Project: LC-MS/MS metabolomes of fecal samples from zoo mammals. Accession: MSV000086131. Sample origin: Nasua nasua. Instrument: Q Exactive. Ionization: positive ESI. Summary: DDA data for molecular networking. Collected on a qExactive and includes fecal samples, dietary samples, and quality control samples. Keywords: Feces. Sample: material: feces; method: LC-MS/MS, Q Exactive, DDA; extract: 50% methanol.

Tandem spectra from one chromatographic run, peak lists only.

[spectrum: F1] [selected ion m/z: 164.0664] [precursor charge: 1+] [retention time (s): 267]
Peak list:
82.0138/18.4% 100.0243/100.0%
105.0335/8.0% 115.0866/20.1%
118.0349/33.0% 121.9579/9.5%
123.0402/14.0% 123.9548/5.5%
141.0507/5.1% 149.0120/9.6%

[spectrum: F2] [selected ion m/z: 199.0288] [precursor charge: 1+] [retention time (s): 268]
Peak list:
74.0964/13.3% 97.0076/9.7%
106.9919/49.2% 115.9641/19.7%
125.0025/100.0% 128.9504/4.6%
130.0076/4.7% 148.0185/7.4%
158.0028/87.1% 176.0133/32.1%

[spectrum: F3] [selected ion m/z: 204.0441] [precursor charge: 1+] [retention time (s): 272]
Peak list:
121.9579/39.3% 133.0078/5.5%
139.9697/5.2% 139.9818/7.9%
145.0076/40.7% 151.0182/7.2%
162.0310/6.8% 163.0177/100.0%
181.0286/52.2% 192.1163/6.7%

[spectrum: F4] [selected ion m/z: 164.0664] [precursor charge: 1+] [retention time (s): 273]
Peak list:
82.0137/20.9% 100.0242/100.0%
105.0335/8.2% 115.0866/15.3%
118.0348/31.3% 121.9579/8.1%
123.0401/12.8% 123.9547/4.8%
141.0506/5.2% 149.0121/7.3%

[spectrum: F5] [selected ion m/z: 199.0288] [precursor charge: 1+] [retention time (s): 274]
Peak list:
74.0964/12.3% 97.0076/8.5%
100.0756/4.7% 106.9919/51.0%
115.9641/18.7% 125.0025/100.0%
130.0081/5.0% 148.0186/7.1%
158.0029/91.3% 176.0135/33.4%

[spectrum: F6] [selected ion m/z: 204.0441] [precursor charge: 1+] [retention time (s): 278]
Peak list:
121.9578/32.3% 133.0075/3.7%
139.9687/4.4% 139.9815/4.9%
145.0075/33.5% 151.0181/7.9%
162.0308/5.6% 163.0178/100.0%
181.0285/47.0% 192.1162/4.0%

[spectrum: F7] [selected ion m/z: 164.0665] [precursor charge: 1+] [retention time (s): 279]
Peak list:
82.0138/18.7% 100.0243/100.0%
105.0334/7.1% 115.0866/17.4%
118.0348/34.6% 121.9578/8.5%
123.0402/13.5% 123.9547/5.3%
141.0508/5.9% 149.0123/9.0%

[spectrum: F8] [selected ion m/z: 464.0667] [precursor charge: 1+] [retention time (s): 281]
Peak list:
131.0015/36.5% 149.0121/100.0%
167.0227/22.9% 172.0278/9.6%
285.0429/31.6% 303.0536/23.8%
349.0049/11.2% 367.0156/65.1%
385.0253/14.9% 423.0417/20.8%

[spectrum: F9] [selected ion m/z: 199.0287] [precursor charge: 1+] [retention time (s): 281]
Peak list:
74.0964/13.2% 97.0076/7.9%
106.9919/52.7% 115.9641/20.9%
125.0025/100.0% 128.9508/5.5%
133.9750/6.9% 148.0184/6.1%
158.0029/85.2% 176.0134/30.9%

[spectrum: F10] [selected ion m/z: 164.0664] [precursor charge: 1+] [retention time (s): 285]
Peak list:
82.0138/19.0% 100.0243/100.0%
105.0335/8.6% 115.0866/17.8%
118.0349/33.0% 121.9578/7.8%
123.0403/13.4% 123.9547/5.6%
141.0506/4.5% 149.0122/10.6%

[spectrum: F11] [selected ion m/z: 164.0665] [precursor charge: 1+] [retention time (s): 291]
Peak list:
82.0138/21.7% 100.0243/100.0%
105.0335/7.3% 115.0866/22.1%
118.0349/31.0% 121.9577/8.8%
123.0402/14.7% 123.9547/6.6%
141.0507/6.2% 149.0122/10.6%

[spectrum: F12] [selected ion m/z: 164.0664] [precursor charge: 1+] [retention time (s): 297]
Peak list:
82.0137/20.1% 100.0242/100.0%
105.0335/7.0% 115.0865/15.2%
118.0348/33.4% 121.9578/7.0%
123.0401/15.3% 123.9547/4.6%
141.0507/4.6% 149.0123/7.9%

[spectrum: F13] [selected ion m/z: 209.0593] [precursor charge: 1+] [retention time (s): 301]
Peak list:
84.9597/100.0% 102.9702/15.5%
123.0232/18.5% 125.9862/35.4%
135.0232/69.4% 143.9968/26.1%
153.0338/22.1% 161.0388/10.5%
173.0389/38.5% 209.0598/92.4%

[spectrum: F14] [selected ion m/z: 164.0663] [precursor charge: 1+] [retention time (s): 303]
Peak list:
82.0138/20.9% 100.0243/100.0%
105.0335/9.1% 115.0866/17.8%
118.0349/33.6% 121.9578/7.0%
123.0403/16.1% 131.0018/4.1%
141.0509/6.0% 149.0121/9.1%

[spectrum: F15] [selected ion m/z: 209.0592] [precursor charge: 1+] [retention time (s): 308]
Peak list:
84.9597/100.0% 102.9702/14.9%
123.0231/11.0% 125.9538/5.3%
125.9862/31.3% 135.0231/43.2%
143.9968/27.9% 153.0336/13.6%
173.0388/25.1% 209.0598/57.9%

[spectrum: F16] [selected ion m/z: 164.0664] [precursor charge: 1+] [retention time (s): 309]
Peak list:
82.0137/18.2% 100.0242/100.0%
105.0334/7.2% 115.0865/17.0%
118.0348/32.1% 121.9579/7.3%
123.0401/14.7% 123.9547/5.1%
141.0508/5.1% 149.0120/8.6%

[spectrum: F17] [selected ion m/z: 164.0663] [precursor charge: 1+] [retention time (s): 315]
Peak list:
82.0137/19.9% 100.0242/100.0%
105.0334/7.7% 115.0865/16.9%
118.0348/34.9% 121.9579/7.6%
123.0402/14.9% 123.9548/4.1%
141.0508/5.5% 149.0120/8.7%

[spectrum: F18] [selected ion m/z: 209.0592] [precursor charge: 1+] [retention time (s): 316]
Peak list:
84.9596/100.0% 102.9702/16.2%
123.0232/11.8% 125.9862/32.1%
135.0231/45.4% 143.9967/28.7%
153.0338/15.7% 161.0387/6.8%
173.0388/26.1% 209.0598/65.2%

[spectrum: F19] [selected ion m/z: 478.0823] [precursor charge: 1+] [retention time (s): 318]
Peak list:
131.0016/32.5% 149.0121/100.0%
167.0228/26.0% 172.0278/10.2%
228.9685/8.6% 299.0584/30.0%
317.0691/19.1% 381.0307/36.2%
399.0420/11.4% 437.0571/13.2%

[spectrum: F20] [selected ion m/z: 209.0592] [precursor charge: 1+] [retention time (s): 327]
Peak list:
84.9597/100.0% 102.9702/13.7%
117.9594/5.6% 123.0233/8.6%
125.9862/32.6% 135.0231/31.5%
143.9967/27.3% 153.0338/10.1%
173.0389/19.4% 209.0598/44.1%

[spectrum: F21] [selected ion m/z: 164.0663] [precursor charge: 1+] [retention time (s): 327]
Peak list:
82.0137/18.0% 100.0243/100.0%
105.0334/7.0% 115.0866/16.3%
118.0349/31.9% 121.9578/6.2%
123.0402/15.8% 123.9549/3.8%
141.0507/5.7% 149.0121/8.8%

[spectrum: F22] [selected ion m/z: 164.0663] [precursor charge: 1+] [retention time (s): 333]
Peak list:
82.0137/18.2% 100.0242/100.0%
105.0334/6.9% 115.0865/28.7%
118.0348/36.5% 121.9578/6.6%
123.0401/16.5% 123.9547/4.3%
141.0505/8.0% 149.0120/14.9%

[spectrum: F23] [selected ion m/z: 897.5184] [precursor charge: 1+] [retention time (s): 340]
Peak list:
80.9479/100.0% 431.2768/9.1%
453.2581/70.1% 489.2351/87.0%

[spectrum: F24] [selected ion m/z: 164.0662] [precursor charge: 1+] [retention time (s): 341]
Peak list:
82.0137/20.2% 100.0242/100.0%
105.0335/6.3% 115.0865/28.5%
118.0348/33.3% 121.9578/5.8%
123.0402/15.9% 131.0015/6.4%
141.0506/6.1% 149.0120/14.6%

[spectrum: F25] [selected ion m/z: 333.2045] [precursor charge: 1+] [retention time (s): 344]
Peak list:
87.0441/21.9% 135.1163/28.1%
149.1324/61.2% 205.1217/15.6%
241.1949/25.1% 269.1899/53.3%
287.2003/100.0% 297.1840/50.4%
315.1953/64.8% 333.2036/64.4%

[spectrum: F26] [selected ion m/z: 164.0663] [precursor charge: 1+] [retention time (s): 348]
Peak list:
82.0137/19.2% 100.0242/100.0%
105.0334/6.4% 115.0866/14.5%
118.0348/32.3% 121.9578/6.3%
123.0401/17.7% 123.9548/3.7%
141.0506/6.1% 149.0120/7.3%

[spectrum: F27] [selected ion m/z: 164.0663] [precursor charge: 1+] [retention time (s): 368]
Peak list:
82.0137/19.9% 100.0243/100.0%
105.0334/8.1% 115.0866/14.4%
118.0349/34.9% 121.9577/5.0%
123.0402/16.3% 123.9547/3.9%
141.0509/5.9% 149.0121/7.3%

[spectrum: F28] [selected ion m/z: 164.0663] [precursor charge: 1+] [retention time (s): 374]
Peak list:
82.0137/20.4% 100.0243/100.0%
105.0334/8.5% 115.0866/21.2%
118.0349/32.9% 121.9577/4.7%
123.0402/16.7% 132.0492/4.1%
141.0507/6.6% 149.0122/9.6%

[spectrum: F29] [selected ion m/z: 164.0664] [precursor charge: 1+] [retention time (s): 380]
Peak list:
82.0138/17.5% 100.0242/100.0%
105.0335/6.9% 115.0866/22.7%
118.0348/37.2% 121.9577/6.0%
123.0402/15.5% 131.0014/4.2%
141.0506/6.8% 149.0121/10.8%

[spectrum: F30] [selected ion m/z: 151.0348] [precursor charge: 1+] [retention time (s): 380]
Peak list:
87.0042/10.6% 88.0042/19.8%
96.0207/13.2% 97.0095/14.7%
100.0242/27.5% 108.0563/39.5%
111.0202/25.6% 113.0709/39.2%
119.0635/100.0% 128.0192/45.3%

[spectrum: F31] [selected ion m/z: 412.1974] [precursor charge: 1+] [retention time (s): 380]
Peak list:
189.0054/13.7% 203.0211/14.0%
215.0577/19.1% 271.0832/15.0%
351.1463/15.1% 353.1622/52.1%
369.1571/100.0% 371.1686/21.1%
387.1670/82.7% 410.1815/12.3%

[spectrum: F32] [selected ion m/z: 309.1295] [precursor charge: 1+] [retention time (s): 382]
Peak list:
113.0711/3.4% 137.0684/8.9%
202.8957/20.4% 203.8959/9.3%
220.9056/45.2% 221.9058/25.1%
238.9168/9.4% 239.9166/3.9%
243.9213/4.0% 309.1307/100.0%

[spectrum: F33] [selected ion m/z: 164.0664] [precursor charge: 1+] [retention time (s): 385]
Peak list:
82.0137/17.7% 100.0242/100.0%
105.0334/7.1% 115.0866/23.3%
118.0348/36.5% 121.9578/5.5%
123.0402/18.3% 132.0492/3.8%
141.0508/7.4% 149.0121/12.4%

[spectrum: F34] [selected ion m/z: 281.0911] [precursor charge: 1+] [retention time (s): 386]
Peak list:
84.9596/16.1% 102.9700/2.3%
189.0546/3.3% 199.0388/42.2%
217.0495/100.0% 235.0600/10.9%
240.0654/11.6%

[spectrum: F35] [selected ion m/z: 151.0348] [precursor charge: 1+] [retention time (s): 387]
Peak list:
88.0041/33.9% 96.0204/11.2%
97.0096/19.9% 100.0242/26.8%
108.0562/49.6% 111.0203/39.3%
113.0709/41.9% 115.9639/11.9%
119.0634/100.0% 128.0192/46.2%

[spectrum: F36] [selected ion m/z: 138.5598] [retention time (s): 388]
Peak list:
55.9348/5.4% 56.9651/100.0%
84.0150/5.2% 88.9683/3.4%
97.9914/10.7% 104.0359/8.3%
113.0415/11.2% 113.9638/3.7%
121.0396/9.1% 128.9506/10.7%

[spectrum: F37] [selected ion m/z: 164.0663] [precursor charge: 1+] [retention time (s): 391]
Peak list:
82.0137/20.7% 100.0242/100.0%
105.0334/7.5% 115.0865/16.6%
118.0349/31.5% 121.9577/4.5%
123.0402/17.8% 131.0016/3.9%
141.0508/7.7% 149.0119/8.2%

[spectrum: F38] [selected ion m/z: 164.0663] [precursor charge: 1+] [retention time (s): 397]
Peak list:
82.0137/19.9% 100.0242/100.0%
105.0335/6.6% 115.0866/14.8%
118.0348/31.7% 121.9578/4.2%
123.0402/19.1% 132.0490/3.1%
141.0507/5.6% 149.0120/6.5%

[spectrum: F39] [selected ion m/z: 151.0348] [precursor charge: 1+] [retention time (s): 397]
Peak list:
87.0040/15.6% 88.0042/50.8%
96.0206/17.3% 97.0094/24.0%
100.0243/33.2% 108.0563/41.0%
111.0201/56.4% 113.0709/41.0%
119.0634/100.0% 128.0193/46.2%

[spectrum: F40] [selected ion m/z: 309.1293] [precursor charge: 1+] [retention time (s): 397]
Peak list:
137.0685/10.1% 202.8953/15.4%
203.8962/4.1% 220.9059/38.5%
221.9053/20.5% 238.9172/6.9%
239.9179/2.5% 244.9216/2.6%
246.0300/3.4% 309.1306/100.0%

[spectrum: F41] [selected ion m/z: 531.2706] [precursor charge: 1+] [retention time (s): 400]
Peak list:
373.1670/25.1% 391.1751/7.9%
409.1684/2.7% 411.1818/19.5%
412.2015/6.0% 413.1980/18.6%
429.1927/100.0% 431.2072/14.3%
447.2021/17.4% 470.2159/3.3%

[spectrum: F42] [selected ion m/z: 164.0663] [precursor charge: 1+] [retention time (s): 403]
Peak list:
82.0138/21.4% 100.0243/100.0%
105.0335/6.9% 115.0866/14.6%
118.0349/32.4% 121.9579/3.5%
123.0402/18.0% 131.0015/3.3%
141.0506/6.7% 149.0122/7.3%

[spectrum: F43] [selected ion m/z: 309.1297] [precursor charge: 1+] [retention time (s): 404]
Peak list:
137.0685/10.2% 192.9116/3.0%
202.8954/13.5% 203.8961/4.4%
220.9061/53.5% 221.9059/23.6%
222.9052/4.1% 238.9168/10.3%
243.9215/3.6% 309.1308/100.0%

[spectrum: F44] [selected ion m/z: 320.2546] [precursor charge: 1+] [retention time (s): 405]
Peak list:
80.9479/3.0% 137.0683/3.5%
184.8892/4.4% 192.9108/10.8%
210.9215/3.3% 215.9269/10.3%
222.9922/2.7% 233.9375/10.2%
274.8535/2.7% 320.2559/100.0%

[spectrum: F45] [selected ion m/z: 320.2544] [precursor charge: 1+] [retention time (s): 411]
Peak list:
80.9478/7.4% 85.0758/2.8%
174.8984/5.0% 184.8891/3.5%
192.9113/15.2% 210.9208/6.1%
215.9267/13.1% 224.9903/3.2%
233.9379/4.6% 320.2557/100.0%

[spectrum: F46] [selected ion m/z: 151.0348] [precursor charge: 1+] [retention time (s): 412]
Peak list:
87.0040/25.7% 88.0041/46.0%
97.0095/46.0% 100.0242/26.3%
108.0561/39.8% 111.0202/75.0%
113.0707/39.6% 115.9639/17.8%
119.0634/100.0% 128.0192/30.2%

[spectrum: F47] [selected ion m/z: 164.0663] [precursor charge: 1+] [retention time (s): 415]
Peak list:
82.0137/17.9% 100.0243/100.0%
105.0334/7.4% 115.0865/12.3%
118.0349/32.2% 121.9576/3.9%
123.0401/16.1% 131.0015/2.3%
141.0507/6.6% 149.0120/5.8%

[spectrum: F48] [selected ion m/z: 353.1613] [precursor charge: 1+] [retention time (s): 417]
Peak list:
142.9385/100.0% 199.0398/10.3%
217.0494/21.8% 258.9681/15.9%
288.9795/27.0% 306.9902/8.9%
311.1259/78.6% 311.9970/2.8%
312.1289/24.7% 353.1566/3.3%

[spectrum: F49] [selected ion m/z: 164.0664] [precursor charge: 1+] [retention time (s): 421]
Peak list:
82.0137/20.6% 100.0242/100.0%
105.0334/9.0% 115.0866/13.4%
118.0349/32.0% 121.9576/3.1%
123.0402/17.6% 131.0015/2.8%
141.0507/6.2% 149.0123/6.6%

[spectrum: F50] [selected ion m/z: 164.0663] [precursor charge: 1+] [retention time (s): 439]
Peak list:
82.0138/19.8% 100.0243/100.0%
105.0335/11.8% 107.0853/2.2%
115.0867/10.6% 118.0349/30.6%
121.9570/2.3% 123.0402/18.3%
141.0508/7.5% 149.0119/5.9%

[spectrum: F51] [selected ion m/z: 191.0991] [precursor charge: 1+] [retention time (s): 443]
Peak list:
105.9630/100.0% 126.9720/11.2%
128.0197/18.3% 135.1168/3.1%
140.9511/13.4% 149.0233/14.1%
149.9308/4.7% 149.9531/38.3%
150.0270/5.1% 167.9628/24.9%

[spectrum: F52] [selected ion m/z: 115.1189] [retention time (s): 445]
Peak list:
56.0498/12.1% 58.0654/100.0%
87.0916/63.5%

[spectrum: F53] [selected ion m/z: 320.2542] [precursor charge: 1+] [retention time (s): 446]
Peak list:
80.1068/4.2% 80.9481/4.8%
141.1066/4.2% 147.0871/4.3%
184.8891/17.6% 192.9114/4.8%
215.9269/6.4% 222.9937/5.6%
274.8535/21.4% 320.2555/100.0%

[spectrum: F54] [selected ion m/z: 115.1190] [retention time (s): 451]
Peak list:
56.0498/12.3% 58.0654/100.0%
87.0916/65.8%

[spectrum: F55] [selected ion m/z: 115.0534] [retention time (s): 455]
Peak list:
56.0498/12.8% 58.0654/100.0%
87.0916/68.3%

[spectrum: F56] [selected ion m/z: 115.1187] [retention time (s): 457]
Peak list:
56.0498/12.4% 58.0654/100.0%
87.0917/63.0%

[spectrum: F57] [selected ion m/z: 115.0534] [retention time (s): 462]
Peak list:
56.0498/14.2% 58.0654/100.0%
87.0917/69.0%

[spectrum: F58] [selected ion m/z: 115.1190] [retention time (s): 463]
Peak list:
56.0498/15.0% 58.0654/100.0%
87.0916/67.7%

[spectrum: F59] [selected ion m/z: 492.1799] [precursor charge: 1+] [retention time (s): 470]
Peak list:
205.0523/6.6% 246.0923/20.7%
247.0979/26.4% 260.1077/5.9%
288.1382/7.0% 348.1816/22.3%
423.1340/18.0% 428.1395/91.5%
446.1496/100.0% 451.1560/26.0%

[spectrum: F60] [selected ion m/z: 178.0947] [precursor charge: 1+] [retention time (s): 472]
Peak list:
58.0655/14.8% 88.0212/10.7%
91.0542/3.6% 102.9477/2.3%
111.9684/8.7% 119.0491/30.7%
128.9510/5.9% 137.0686/100.0%
137.9639/2.6% 155.9747/20.7%
